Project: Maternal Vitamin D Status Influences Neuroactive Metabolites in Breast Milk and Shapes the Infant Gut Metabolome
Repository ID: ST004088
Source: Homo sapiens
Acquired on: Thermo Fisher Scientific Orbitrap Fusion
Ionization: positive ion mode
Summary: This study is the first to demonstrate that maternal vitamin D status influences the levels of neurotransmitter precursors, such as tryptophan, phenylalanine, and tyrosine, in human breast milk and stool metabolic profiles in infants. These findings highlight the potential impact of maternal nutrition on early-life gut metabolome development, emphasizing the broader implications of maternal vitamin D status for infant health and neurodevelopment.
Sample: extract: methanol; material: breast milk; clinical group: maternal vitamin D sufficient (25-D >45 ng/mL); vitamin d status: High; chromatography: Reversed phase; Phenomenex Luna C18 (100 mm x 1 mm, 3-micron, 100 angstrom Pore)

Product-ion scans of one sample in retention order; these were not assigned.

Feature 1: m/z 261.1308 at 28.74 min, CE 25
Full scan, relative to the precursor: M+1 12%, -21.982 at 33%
64.9693; 3 / 73.0997; 3 / 108.9701; 3 / 118.0856; 2 / 150.9324; 4 / 171.0143; 6 / 171.1023; 3 / 202.0777; 9 / 203.8954; 3 / 239.1141; 3 / 261.1309; 100

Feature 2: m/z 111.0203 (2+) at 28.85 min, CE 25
61.2504; 4 / 64.2913; 4 / 66.7672; 5 / 69.0448; 100 / 79.0717; 5 / 97.0097; 12 / 108.5181; 6 / 111.0202; 9 / 118.3353; 5 / 159.9025; 4 / 173.5490; 6 / 181.3824; 4 / 192.4849; 5 / 202.0777; 14

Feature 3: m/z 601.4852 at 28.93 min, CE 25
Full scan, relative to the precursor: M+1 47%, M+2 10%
197.0115; 6 / 198.9909; 3 / 213.0065; 11 / 214.9858; 7 / 229.0014; 28 / 230.0015; 8 / 230.9986; 3 / 232.9963; 7 / 238.0015; 3 / 247.0118; 9 / 252.0174; 8 / 267.0900; 5 / 281.1054; 7 / 601.4856; 100

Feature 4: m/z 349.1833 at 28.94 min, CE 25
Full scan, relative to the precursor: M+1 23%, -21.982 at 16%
150.9023; 4 / 150.9341; 5 / 157.1091; 4 / 196.0379; 4 / 202.0777; 12 / 287.1789; 7 / 349.1834; 100

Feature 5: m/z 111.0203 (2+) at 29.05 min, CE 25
65.0981; 4 / 69.0448; 100 / 70.0481; 10 / 89.8353; 3 / 91.5221; 4 / 97.0094; 6 / 99.5122; 10 / 108.5175; 5 / 111.0203; 8 / 131.0368; 3 / 141.5252; 5 / 173.5479; 7 / 199.0231; 4 / 202.0777; 12

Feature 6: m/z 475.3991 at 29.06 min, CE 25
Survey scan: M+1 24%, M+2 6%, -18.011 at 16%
153.0034; 3 / 155.0190; 15 / 171.0139; 100 / 172.0135; 6 / 178.0350; 4 / 194.0299; 24 / 223.1183; 5 / 239.1128; 28 / 240.1138; 4 / 262.1288; 7 / 391.3056; 8 / 392.3080; 3 / 407.3008; 4 / 475.3994; 28

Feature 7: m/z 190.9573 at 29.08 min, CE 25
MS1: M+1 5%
108.9042; 100 / 149.0236; 3 / 149.9306; 46 / 167.9411; 11 / 169.0343; 2 / 190.9571; 6

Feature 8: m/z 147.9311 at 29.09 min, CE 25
54.0343; 3 / 64.9273; 41 / 82.9885; 4 / 86.9613; 3 / 105.9538; 15 / 107.8727; 4 / 123.9642; 100 / 124.9678; 4 / 132.8383; 4

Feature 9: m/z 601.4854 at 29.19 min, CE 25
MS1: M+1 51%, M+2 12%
197.0116; 3 / 213.0065; 3 / 214.9858; 3 / 229.0014; 10 / 232.9964; 2 / 238.0016; 2 / 247.0120; 3 / 252.0174; 3 / 267.0896; 2 / 281.1055; 3 / 283.0850; 1 / 297.1004; 1 / 299.0797; 1 / 601.4854; 100

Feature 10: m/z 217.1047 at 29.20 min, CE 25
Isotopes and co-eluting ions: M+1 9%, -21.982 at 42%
174.0744; 5 / 191.0648; 5 / 202.0777; 14 / 212.9539; 4 / 217.1047; 100

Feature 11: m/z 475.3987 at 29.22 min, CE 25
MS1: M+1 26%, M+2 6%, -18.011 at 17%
137.0082; 3 / 153.0034; 25 / 155.0190; 16 / 171.0139; 100 / 172.0137; 7 / 194.0298; 5 / 202.0777; 5 / 221.1024; 13 / 223.1182; 6 / 239.1130; 24 / 391.3055; 14 / 434.3003; 3 / 457.3893; 6 / 475.3997; 55

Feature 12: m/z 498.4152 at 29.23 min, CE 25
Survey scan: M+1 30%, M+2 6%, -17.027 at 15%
153.0033; 29 / 155.0190; 18 / 171.0139; 100 / 172.0137; 6 / 194.0300; 5 / 221.1024; 13 / 223.1181; 8 / 239.1129; 27 / 270.2426; 5 / 298.2741; 4 / 391.3057; 16 / 457.3890; 14 / 475.3994; 85 / 476.4016; 28

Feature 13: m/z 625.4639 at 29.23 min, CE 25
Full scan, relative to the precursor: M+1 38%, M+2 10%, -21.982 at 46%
137.1158; 1 / 202.0777; 3 / 307.7064; 1 / 362.6945; 1 / 377.0133; 1 / 503.8537; 1 / 625.4645; 100

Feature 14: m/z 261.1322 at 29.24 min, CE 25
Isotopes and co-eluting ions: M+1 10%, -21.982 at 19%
108.0631; 3 / 112.0135; 3 / 136.8791; 3 / 171.0136; 4 / 202.0777; 8 / 261.1309; 100

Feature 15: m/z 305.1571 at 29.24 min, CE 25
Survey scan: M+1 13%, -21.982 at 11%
81.0829; 4 / 85.0122; 4 / 108.8984; 5 / 150.8951; 5 / 150.9390; 4 / 202.0777; 14 / 203.0290; 4 / 305.1573; 100

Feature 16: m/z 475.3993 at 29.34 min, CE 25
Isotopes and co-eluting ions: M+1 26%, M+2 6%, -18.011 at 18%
155.0189; 4 / 171.0139; 32 / 172.0135; 3 / 194.0299; 6 / 202.0777; 3 / 223.1185; 3 / 239.1130; 11 / 262.1289; 2 / 391.3053; 4 / 433.2969; 2 / 434.3011; 4 / 435.2989; 2 / 457.3887; 4 / 475.3995; 100

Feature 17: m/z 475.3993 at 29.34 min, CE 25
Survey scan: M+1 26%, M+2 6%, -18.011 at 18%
153.0034; 29 / 155.0190; 19 / 171.0140; 97 / 172.0136; 18 / 173.0108; 12 / 221.1022; 12 / 223.1178; 10 / 239.1129; 27 / 240.1143; 9 / 391.3059; 12 / 392.3080; 14 / 457.3891; 14 / 458.3915; 17 / 475.3995; 100

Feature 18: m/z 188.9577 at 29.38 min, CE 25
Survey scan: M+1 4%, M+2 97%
106.1001; 2 / 106.9045; 100 / 121.8767; 2 / 147.9309; 42 / 150.9028; 2 / 150.9324; 4 / 150.9385; 3 / 150.9682; 3 / 165.9416; 7 / 167.2188; 2

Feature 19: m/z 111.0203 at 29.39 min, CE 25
66.0132; 5 / 69.0448; 100 / 70.9253; 5 / 97.0094; 11 / 111.0202; 6

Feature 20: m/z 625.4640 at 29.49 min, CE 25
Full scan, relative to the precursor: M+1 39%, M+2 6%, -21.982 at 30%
79.0932; 24 / 86.0220; 26 / 167.0435; 33 / 202.0777; 100 / 222.1423; 29 / 240.1502; 35 / 273.1012; 28 / 307.9446; 26 / 324.0621; 27 / 358.1819; 29

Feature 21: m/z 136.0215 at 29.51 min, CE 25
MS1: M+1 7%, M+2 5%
109.0106; 3 / 136.0214; 100

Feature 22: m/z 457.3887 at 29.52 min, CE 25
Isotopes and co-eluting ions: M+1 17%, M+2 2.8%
68.0006; 31 / 171.0135; 39 / 187.0450; 37 / 202.0777; 100 / 221.0054; 28 / 222.2680; 31 / 267.9710; 31 / 278.9288; 34 / 281.1048; 28 / 315.7490; 31 / 391.3187; 34

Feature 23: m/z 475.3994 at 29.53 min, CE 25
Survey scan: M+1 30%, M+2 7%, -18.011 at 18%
153.0033; 4 / 155.0190; 10 / 171.0139; 63 / 172.0136; 3 / 178.0351; 4 / 194.0298; 15 / 202.0777; 6 / 223.1182; 8 / 239.1129; 32 / 262.1288; 8 / 391.3056; 16 / 407.3004; 6 / 414.3227; 3 / 475.3994; 100

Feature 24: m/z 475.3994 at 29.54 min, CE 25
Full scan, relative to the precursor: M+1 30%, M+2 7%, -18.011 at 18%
153.0032; 30 / 155.0189; 20 / 171.0139; 100 / 172.0135; 22 / 173.0111; 7 / 202.0777; 21 / 221.1021; 8 / 223.1182; 9 / 239.1131; 26 / 391.3068; 16 / 392.3085; 16 / 457.3883; 8 / 458.3922; 7 / 475.4006; 55

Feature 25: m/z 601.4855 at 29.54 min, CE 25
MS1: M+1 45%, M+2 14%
150.9246; 4 / 197.0119; 6 / 198.9906; 7 / 202.0777; 11 / 213.0065; 13 / 214.0064; 6 / 214.9860; 14 / 227.2006; 27 / 229.0015; 37 / 230.0014; 10 / 267.0894; 5 / 281.1056; 7 / 283.0854; 7 / 601.4859; 100

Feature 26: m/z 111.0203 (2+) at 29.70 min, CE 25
69.0448; 100 / 93.7562; 4 / 97.0096; 9 / 100.0113; 5 / 107.3848; 4 / 108.5176; 11 / 131.0829; 4 / 135.1203; 4 / 166.8921; 4 / 173.5473; 6 / 180.9272; 4 / 199.0714; 4 / 202.0777; 14 / 209.2928; 4

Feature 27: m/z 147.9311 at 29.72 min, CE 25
64.9273; 29 / 72.9622; 4 / 105.9539; 12 / 123.9642; 100

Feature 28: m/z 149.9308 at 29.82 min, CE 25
66.8846; 87 / 82.0720; 100 / 84.0827; 94 / 110.0674; 92

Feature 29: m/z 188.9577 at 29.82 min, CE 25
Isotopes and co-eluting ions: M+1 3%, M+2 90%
106.9045; 100 / 147.9310; 49 / 165.9415; 10 / 188.9576; 8

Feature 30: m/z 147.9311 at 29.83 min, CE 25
64.9273; 32 / 77.9211; 4 / 93.8749; 4 / 102.9515; 4 / 105.9537; 12 / 123.9642; 100
